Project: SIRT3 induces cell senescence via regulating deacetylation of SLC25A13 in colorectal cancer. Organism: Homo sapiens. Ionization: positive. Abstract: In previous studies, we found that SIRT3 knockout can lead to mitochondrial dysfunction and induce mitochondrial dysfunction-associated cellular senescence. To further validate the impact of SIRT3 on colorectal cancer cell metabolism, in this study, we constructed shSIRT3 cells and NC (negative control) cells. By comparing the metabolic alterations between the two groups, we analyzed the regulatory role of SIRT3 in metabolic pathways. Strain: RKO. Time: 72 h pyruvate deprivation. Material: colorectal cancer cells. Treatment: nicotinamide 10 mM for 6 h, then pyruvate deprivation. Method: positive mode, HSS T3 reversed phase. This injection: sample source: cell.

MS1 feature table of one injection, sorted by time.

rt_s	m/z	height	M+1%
730	181.987	5.8e5	-
730	813.677	5.8e5	-
730	758.636	5.3e5	-
730	270.278	4.9e5	-
730	99.512	4.7e5	-
730	798.593	4.2e5	-
730	791.572	4.1e5	-
730	90.091	4.1e5	-
730	837.611	3.8e5	-
730	123.116	3.5e5	-
730	717.588	2.5e5	-
731	754.531	4.4e6	-
731	834.595	4.0e6	52
731	794.599	3.7e6	-
731	780.547	3.7e6	-
731	731.602	3.2e6	66
731	766.570	3.1e6	57
731	742.570	2.5e6	-
731	329.268	2.3e6	47
731	406.746	2.1e6	-
731	772.617	2.0e6	-
731	674.508	1.9e6	56
731	407.754	1.5e6	66
731	811.662	1.4e6	40
731	313.272	1.4e6	-
731	98.014	1.4e6	-
731	351.281	1.3e6	56
731	788.541	1.2e6	61
731	812.539	1.1e6	48
731	224.127	9.9e5	-
731	729.586	9.0e5	-
731	586.332	8.9e5	-
731	161.132	8.1e5	-
731	691.507	8.0e5	59
731	770.595	7.9e5	-
731	400.745	6.6e5	-
731	748.609	6.6e5	-
731	678.503	6.3e5	-
731	78.503	6.2e5	-
731	155.990	6.1e5	-
731	420.761	6.0e5	-
731	87.175	5.8e5	-
731	816.642	5.7e5	65
731	738.537	5.4e5	-
731	243.209	5.2e5	-
731	219.210	4.4e5	-
731	84.618	4.3e5	-
731	757.617	3.3e5	-
732	716.518	3.8e6	45
732	768.548	3.7e6	56
732	130.533	3.7e6	-
732	806.564	3.3e6	49
732	424.280	3.3e6	27
732	675.539	3.3e6	39
732	84.284	3.2e6	-
732	343.284	3.2e6	-
732	748.522	3.1e6	50
732	766.533	3.0e6	46
732	701.555	2.9e6	48
732	704.519	2.7e6	40
732	81.505	2.5e6	-
732	792.548	2.5e6	43
732	690.539	2.5e6	49
732	163.990	1.9e6	-
732	818.600	1.9e6	57
732	84.508	1.9e6	-
732	832.580	1.8e6	58
732	110.518	1.8e6	-
732	722.506	1.7e6	-
732	776.549	1.7e6	51
732	84.283	1.7e6	-
732	742.533	1.7e6	-
732	152.994	1.6e6	-
732	700.523	1.5e6	-
732	366.305	1.5e6	-
732	352.289	1.5e6	-
732	84.396	1.4e6	-
732	81.504	1.3e6	-
732	774.536	9.6e5	-
732	425.372	8.4e5	-
732	90.008	8.4e5	-
732	147.085	8.4e5	-
732	401.339	8.3e5	-
732	84.620	7.7e5	-
732	383.329	7.7e5	-
732	311.293	7.6e5	-
732	141.958	7.4e5	-
732	84.394	7.4e5	-
732	406.336	7.3e5	-
732	175.147	7.3e5	-
732	738.502	6.9e5	-
732	356.291	6.7e5	-
732	282.278	6.6e5	-
732	778.532	5.9e5	-
732	352.319	5.8e5	-
732	132.035	5.7e5	-
732	131.034	5.2e5	-
732	344.260	4.7e5	-
732	765.520	4.7e5	-
732	81.617	4.4e5	-
732	842.657	3.9e5	-
732	79.841	3.6e5	-
732	80.502	3.6e5	-
732	83.392	3.5e5	-
732	89.841	3.3e5	-
732	87.174	3.2e5	-
732	87.286	2.7e5	-
733	196.016	3.8e6	-
733	692.555	2.8e6	42
733	88.076	2.5e6	-
733	744.585	2.5e6	57
733	110.520	2.0e6	-
733	132.531	1.8e6	-
733	219.189	1.7e6	-
733	756.548	1.7e6	57
733	111.522	1.6e6	-
733	96.841	1.6e6	-
733	224.010	1.1e6	-
733	89.008	1.1e6	-
733	121.023	6.8e5	-
733	91.505	6.7e5	-
733	414.428	6.6e5	-
733	88.509	6.2e5	-
733	153.010	4.9e5	-
733	82.951	4.5e5	-
733	81.618	3.9e5	-
733	99.055	3.7e5	-
734	810.594	3.5e6	46
734	747.604	2.1e6	-
734	795.604	1.9e6	64
734	242.153	1.3e6	-
734	512.501	1.2e6	-
734	743.573	1.2e6	-
734	462.295	1.2e6	-
734	111.519	8.7e5	-
734	353.297	7.2e5	-
734	147.116	5.5e5	-
734	816.583	5.5e5	-
734	140.027	4.0e5	-
735	174.127	2.1e6	-
735	769.588	2.1e6	-
735	279.230	1.9e6	-
735	690.503	1.8e6	-
735	773.620	1.1e6	-
735	743.537	9.5e5	-
735	147.098	7.3e5	-
735	179.985	7.1e5	-
735	366.807	7.1e5	-
735	764.517	7.1e5	-
735	701.527	6.6e5	-
735	804.548	6.3e5	-
735	110.024	5.9e5	-
735	87.399	5.4e5	-
735	393.240	4.6e5	-
735	365.297	3.6e5	-
735	79.836	2.5e5	-
735	175.122	3.9e6	18
735	505.309	1.4e6	-
735	836.602	1.0e6	-
735	413.264	9.5e5	-
735	723.510	8.1e5	-
735	303.230	5.7e5	-
735	764.553	5.5e5	-
735	190.049	5.3e5	-
735	296.257	5.2e5	-
735	790.533	5.0e5	-
735	107.517	4.8e5	-
735	770.505	4.7e5	-
735	137.070	4.0e5	-
735	739.541	3.8e5	-
735	538.517	3.7e5	-
735	146.082	3.2e5	-
735	121.028	3.1e5	-
735	133.529	3.0e5	-
735	89.841	2.4e5	-
736	136.021	2.0e6	-
736	267.170	1.2e6	-
736	192.083	1.1e6	-
736	570.353	1.1e6	41
737	244.226	2.1e6	-
737	271.225	9.2e5	-
737	790.569	7.4e5	-
737	120.080	5.5e5	-
737	119.085	3.5e5	-
737	297.241	3.2e5	-
738	385.267	2.0e6	-
738	147.085	7.5e5	-
738	820.613	7.0e5	-
738	162.110	4.1e5	-
738	155.142	3.4e5	-
738	805.551	3.1e5	-
738	406.837	2.9e5	-
739	169.976	2.4e6	-
739	147.088	2.1e6	-
739	146.980	1.6e6	-
739	99.014	1.0e6	-
739	221.011	8.1e5	-
739	203.021	8.0e5	-
739	264.130	7.6e5	-
739	90.008	7.3e5	-
739	180.989	7.3e5	-
739	109.524	7.0e5	-
739	198.127	6.8e5	-
739	729.520	4.8e5	-
739	172.169	4.6e5	-
739	151.122	4.6e5	-
739	775.541	4.4e5	-
739	170.984	3.8e5	-
739	110.025	3.6e5	-
739	158.153	3.3e5	-
739	147.148	2.8e5	-
739	744.043	2.7e5	-
739	414.267	2.6e5	-
740	255.230	2.5e6	-
740	235.168	2.2e6	-
740	755.535	2.1e6	-
740	546.352	7.3e5	-
740	183.988	4.9e5	-
740	111.023	4.6e5	-
740	295.225	3.6e5	-
740	773.522	3.0e5	-
740	281.246	2.9e5	-
741	214.215	4.3e6	-
741	125.090	3.8e6	-
741	206.189	1.8e6	-
741	612.347	1.1e6	34
741	237.220	7.8e5	-
741	302.213	6.9e5	-
741	124.082	4.5e5	-
741	830.561	3.5e5	-
741	109.983	2.7e5	-
741	189.138	2.6e5	-
742	339.343	6.7e5	-
742	176.142	5.2e5	-
742	180.021	4.1e5	-
742	758.635	3.2e5	-
742	536.368	3.1e5	-
742	752.514	3.0e5	-
742	860.610	2.8e5	-
742	336.324	2.7e5	-
742	195.008	2.4e5	-
743	105.042	2.8e6	-
743	366.321	5.6e5	-
743	161.107	3.7e6	-
743	144.981	3.6e6	-
743	476.272	7.5e5	-
743	664.458	6.4e5	-
743	570.335	6.1e5	-
743	295.634	4.3e5	-
743	137.024	2.7e5	-
743	146.082	2.6e5	-
743	95.060	2.6e5	-
744	384.345	2.0e6	31
744	339.287	1.2e6	26
744	530.321	1.1e6	31
744	620.434	1.0e6	-
744	450.296	4.2e5	-
744	226.011	3.1e5	-
744	112.519	3.1e5	-
744	128.070	2.6e5	-
744	406.326	2.6e5	-
745	421.230	4.1e6	27
745	258.241	1.5e6	23
745	444.306	1.4e6	31
745	581.363	5.2e5	-
745	352.228	3.7e5	-
746	532.382	1.5e6	-
746	502.288	7.4e5	-
746	370.329	7.2e5	-
746	111.023	3.2e5	-
746	528.408	2.9e5	-
747	383.202	2.6e6	-
747	488.356	1.2e6	-
747	449.285	1.2e6	-
747	493.311	1.1e6	-
747	444.329	1.0e6	-
747	286.236	7.8e5	-
747	440.356	5.3e5	-
747	242.283	2.8e5	-
748	372.345	1.5e6	-
748	133.075	1.2e6	-
748	276.267	4.7e5	-
748	147.033	2.7e5	-
749	272.257	2.1e6	-
749	128.106	6.9e5	-
749	313.233	4.4e5	-
750	208.068	3.5e6	21
750	294.150	2.0e6	-
750	359.067	5.6e5	-
750	301.139	5.5e5	-
751	314.304	6.9e5	-
751	732.603	5.6e5	-
751	94.065	2.4e5	-
751	111.023	2.3e5	-
752	375.273	4.2e5	-
752	123.099	2.7e6	-
752	151.130	6.5e5	-
752	266.246	5.6e5	-
752	401.339	5.0e5	-
753	340.355	2.3e6	25
753	102.128	1.9e6	-
753	164.143	1.4e6	17
753	147.097	6.8e5	-
754	283.262	1.4e6	-
754	134.096	8.8e5	-
754	138.102	7.4e5	-
754	772.519	2.6e5	-
754	121.088	2.5e5	-
754	265.251	2.4e5	-
755	84.081	4.3e6	-
755	148.111	8.6e5	-
756	496.337	1.8e6	28
756	214.215	8.7e5	-
756	296.257	4.3e5	-
757	130.158	1.5e6	-
757	174.127	9.2e5	-
757	302.213	3.8e5	-
757	465.403	2.5e5	-
757	147.034	2.4e5	-
758	125.090	3.9e6	5
758	339.335	8.5e5	19
758	334.308	6.5e5	-
758	352.229	3.9e5	-
758	299.256	3.6e5	-
758	513.346	2.3e5	-
759	96.842	6.1e5	-
760	228.231	3.4e6	12
760	425.212	9.4e5	-
760	683.430	3.4e5	-
760	368.314	2.4e5	-
761	634.449	1.0e6	39
761	283.261	7.3e5	-
761	678.475	5.7e5	-
761	348.288	5.5e5	-
761	99.013	5.2e5	-
762	590.423	1.5e6	38
762	595.378	8.8e5	34
762	639.404	5.3e5	-
762	294.151	3.6e5	-
762	180.021	3.4e5	-
763	109.022	4.1e6	-
763	546.397	2.2e6	25
763	112.018	2.0e6	-
763	551.352	1.2e6	32
763	104.107	9.8e5	-
763	180.989	4.7e5	-
763	542.423	3.2e5	-
764	463.300	2.1e6	25
764	502.371	2.0e6	35
764	507.327	1.9e6	-
764	458.345	1.8e6	26
764	419.274	1.2e6	27
764	414.319	9.6e5	-
764	498.397	5.4e5	-
764	178.158	5.2e5	-
764	375.249	3.7e5	-
764	278.246	3.6e5	-
764	486.376	3.1e5	-
764	503.354	2.6e5	-
765	102.128	1.8e6	-
765	324.288	1.6e6	30
765	99.014	5.5e5	-
765	454.371	3.8e5	-
765	459.327	3.2e5	-
765	186.980	2.7e5	-
766	90.008	4.6e5	-
766	403.282	4.8e5	-
766	240.173	3.9e5	-
766	811.664	2.4e5	-
767	329.267	1.4e6	-
767	473.316	9.0e5	36
767	311.256	5.8e5	-
767	508.338	5.4e5	-
767	232.168	4.8e5	-
767	518.373	3.8e5	-
768	147.085	7.8e5	-
768	124.082	5.2e5	-
768	495.297	4.0e5	-
768	360.251	3.7e5	-
768	357.149	3.4e5	-
768	107.517	3.0e5	-
768	220.115	2.5e5	-
769	228.231	6.9e5	-
769	200.200	5.5e5	-
769	354.371	3.6e5	-
769	327.249	2.7e5	-
770	90.008	3.3e5	-
772	289.672	4.4e5	-
773	401.339	3.9e6	27
773	294.096	1.0e6	-
773	111.023	2.6e5	-
773	317.232	2.5e5	-
774	312.324	3.9e6	23
774	352.355	1.1e6	22
774	96.841	6.8e5	-
774	233.123	6.7e5	-
774	237.220	6.1e5	-
774	124.082	5.6e5	-
774	187.999	4.4e5	-
774	538.517	3.4e5	44
